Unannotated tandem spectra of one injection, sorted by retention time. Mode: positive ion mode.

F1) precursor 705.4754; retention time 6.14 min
mz[705.4738]=1000 mz[309.1918]=350 mz[299.1852]=335 mz[702.5353]=252 mz[265.7986]=224 mz[289.2570]=220 mz[395.1271]=217 mz[614.1984]=217 mz[316.2974]=213 mz[425.1108]=213

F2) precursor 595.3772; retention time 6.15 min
mz[595.3810]=1000 mz[147.0731]=118 mz[571.3531]=116 mz[208.0960]=112 mz[425.7635]=103 mz[519.2293]=103 mz[367.1851]=101 mz[593.4004]=99 mz[172.1333]=97 mz[510.3961]=97

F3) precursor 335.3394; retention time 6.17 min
mz[335.3405]=1000 mz[195.1818]=344 mz[265.2596]=344 mz[266.2670]=131 mz[243.1345]=102 mz[168.8923]=97 mz[208.1275]=92 mz[268.2410]=92 mz[129.0718]=90 mz[180.9174]=86

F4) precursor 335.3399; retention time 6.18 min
mz[335.3406]=1000 mz[265.2615]=328 mz[195.1849]=201 mz[258.2739]=120 mz[266.2655]=99 mz[315.2506]=83 mz[268.1403]=79 mz[301.2319]=79 mz[132.0993]=69 mz[327.7083]=67

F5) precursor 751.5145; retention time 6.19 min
mz[751.5161]=1000 mz[749.5034]=368 mz[683.4396]=211 mz[716.9742]=121 mz[684.4283]=105 mz[691.3802]=105 mz[220.1142]=101 mz[159.0807]=97 mz[557.6774]=96 mz[361.1273]=92

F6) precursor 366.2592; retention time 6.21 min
mz[366.2614]=1000 mz[226.2364]=102 mz[347.2387]=94 mz[119.0861]=84 mz[349.2630]=84 mz[325.2163]=82 mz[350.2979]=82 mz[320.9304]=79 mz[151.0267]=76 mz[257.1377]=74

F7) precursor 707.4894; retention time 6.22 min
mz[707.4911]=1000 mz[705.4744]=227 mz[639.4034]=133 mz[177.1096]=128 mz[704.2937]=117 mz[187.0540]=112 mz[408.2352]=100 mz[480.1905]=100 mz[640.4077]=100 mz[559.0840]=98

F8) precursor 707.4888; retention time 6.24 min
mz[707.4927]=1000 mz[639.4091]=129 mz[305.3114]=102 mz[705.4683]=102 mz[308.0650]=96 mz[561.0193]=96 mz[695.3001]=95 mz[103.0558]=89 mz[352.7642]=89 mz[607.3759]=88

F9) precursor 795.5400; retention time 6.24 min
mz[795.5419]=1000 mz[727.4587]=130 mz[793.5385]=111 mz[775.9919]=93 mz[506.2005]=90 mz[302.2413]=85 mz[293.2162]=80 mz[452.8176]=80 mz[662.8647]=79 mz[296.1306]=77

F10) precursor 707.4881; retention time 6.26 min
mz[707.4916]=1000 mz[163.0843]=124 mz[121.0662]=121 mz[591.0223]=115 mz[283.2311]=111 mz[619.2789]=105 mz[306.1009]=102 mz[686.3484]=102 mz[385.3288]=100 mz[313.1579]=96

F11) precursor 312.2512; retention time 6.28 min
mz[312.2512]=1000 mz[237.2201]=514 mz[219.2072]=293 mz[121.1009]=255 mz[149.1331]=180 mz[238.2185]=163 mz[135.1162]=152 mz[220.2111]=141 mz[284.1997]=122 mz[107.0827]=105

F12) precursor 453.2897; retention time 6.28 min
mz[453.2922]=1000 mz[451.4291]=245 mz[451.2236]=157 mz[388.2489]=151 mz[162.1020]=138 mz[442.2985]=123 mz[329.2730]=120 mz[362.2202]=118 mz[257.0738]=112 mz[156.0946]=105

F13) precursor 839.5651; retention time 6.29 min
mz[839.5634]=1000 mz[835.6212]=74 mz[142.1211]=68 mz[761.2462]=61 mz[147.0969]=59 mz[113.1305]=57 mz[274.1667]=57 mz[538.2065]=55 mz[361.1923]=54 mz[434.1778]=53

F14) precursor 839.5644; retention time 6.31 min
mz[839.5723]=1000 mz[837.2385]=106 mz[121.0617]=96 mz[217.1002]=95 mz[774.8098]=91 mz[792.4818]=91 mz[197.1185]=90 mz[331.0958]=86 mz[430.9105]=84 mz[135.1173]=83

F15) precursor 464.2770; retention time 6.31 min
mz[464.2760]=1000 mz[383.1242]=137 mz[258.0609]=122 mz[461.3868]=120 mz[429.2360]=118 mz[433.2355]=118 mz[117.0679]=116 mz[262.1150]=116 mz[276.1377]=104 mz[166.0895]=100

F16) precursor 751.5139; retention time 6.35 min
mz[751.5161]=1000 mz[604.0737]=56 mz[683.4266]=52 mz[674.1650]=51 mz[670.2689]=48 mz[186.0912]=47 mz[608.1653]=47 mz[331.1614]=45 mz[453.1306]=45 mz[562.3396]=44

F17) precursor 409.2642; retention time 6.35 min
mz[409.2650]=1000 mz[407.2269]=270 mz[295.1618]=104 mz[382.3031]=101 mz[406.2613]=101 mz[361.7170]=95 mz[188.0950]=91 mz[261.1398]=91 mz[397.7423]=87 mz[398.2744]=85

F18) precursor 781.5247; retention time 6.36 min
mz[781.5253]=1000 mz[306.2752]=122 mz[517.1719]=122 mz[745.9865]=120 mz[394.2727]=113 mz[461.1266]=111 mz[771.4624]=101 mz[340.2159]=99 mz[736.8384]=97 mz[741.0261]=95

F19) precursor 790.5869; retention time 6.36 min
mz[790.5946]=1000 mz[645.2827]=784 mz[281.2149]=771 mz[226.9451]=729 mz[181.1021]=676 mz[259.2039]=676 mz[423.2478]=662 mz[238.1297]=635 mz[436.2170]=635 mz[534.8372]=622

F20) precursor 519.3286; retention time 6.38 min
mz[519.3294]=1000 mz[516.8477]=149 mz[508.3266]=141 mz[177.1086]=129 mz[301.8642]=110 mz[420.3515]=103 mz[508.8387]=103 mz[323.2304]=102 mz[462.4699]=102 mz[105.0671]=100

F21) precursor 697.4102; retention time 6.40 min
mz[697.4128]=1000 mz[693.4644]=88 mz[694.4622]=81 mz[695.4778]=62 mz[661.1514]=60 mz[663.3666]=58 mz[692.4502]=55 mz[245.1030]=49 mz[691.0184]=47 mz[195.1424]=45

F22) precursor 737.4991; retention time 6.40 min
mz[737.4989]=1000 mz[735.4454]=97 mz[394.2491]=92 mz[734.4957]=85 mz[719.8701]=81 mz[147.1213]=79 mz[721.8206]=79 mz[430.2309]=78 mz[499.9191]=76 mz[531.1796]=75

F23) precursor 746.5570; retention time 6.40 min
mz[746.5634]=1000 mz[133.0846]=450 mz[335.2196]=335 mz[713.4337]=319 mz[450.2416]=293 mz[467.7279]=283 mz[196.1112]=262 mz[311.2239]=257 mz[743.6347]=257 mz[186.1184]=251

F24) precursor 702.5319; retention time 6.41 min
mz[702.5292]=1000 mz[699.4127]=715 mz[700.4286]=485 mz[698.4132]=310 mz[502.2582]=285 mz[605.1114]=285 mz[121.0685]=280 mz[226.9568]=280 mz[665.3982]=260 mz[685.5037]=260

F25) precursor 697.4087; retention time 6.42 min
mz[697.4105]=1000 mz[694.4756]=356 mz[693.4716]=271 mz[695.4800]=96 mz[462.2722]=76 mz[347.1487]=72 mz[613.6252]=72 mz[665.9570]=69 mz[681.2681]=68 mz[330.9474]=67

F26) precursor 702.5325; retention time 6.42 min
mz[702.5366]=1000 mz[133.0859]=325 mz[685.5050]=221 mz[428.2675]=207 mz[287.1433]=203 mz[700.4725]=192 mz[509.2671]=184 mz[336.2148]=181 mz[624.3160]=181 mz[599.4639]=177

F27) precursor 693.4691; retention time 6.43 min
mz[693.4738]=1000 mz[498.2477]=107 mz[656.1758]=104 mz[616.1978]=102 mz[654.1818]=100 mz[516.2637]=91 mz[149.0952]=87 mz[691.5016]=85 mz[190.1641]=82 mz[301.1413]=80

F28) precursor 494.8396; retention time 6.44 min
mz[395.7188]=1000 mz[395.2231]=852 mz[486.3216]=741 mz[486.8299]=474 mz[492.3160]=422 mz[174.0104]=415 mz[493.3146]=415 mz[396.1035]=393 mz[420.1896]=393 mz[144.0734]=385

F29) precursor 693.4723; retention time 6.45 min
mz[693.4741]=1000 mz[691.8286]=94 mz[690.4921]=78 mz[657.5804]=73 mz[411.2394]=71 mz[107.0848]=70 mz[308.0504]=70 mz[375.2515]=69 mz[462.2875]=67 mz[598.9962]=67

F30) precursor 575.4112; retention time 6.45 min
mz[575.4103]=1000 mz[542.3333]=100 mz[105.0697]=92 mz[284.1293]=81 mz[470.9655]=81 mz[273.1296]=79 mz[437.2813]=75 mz[168.1376]=74 mz[133.9975]=70 mz[331.1682]=68

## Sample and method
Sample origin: Cyanobacteria
Instrument: maXis
Preparation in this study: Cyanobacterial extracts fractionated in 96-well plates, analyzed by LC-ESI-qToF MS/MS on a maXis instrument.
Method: LC-ESI-qToF MS/MS, maXis
Data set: Cyanobacteria
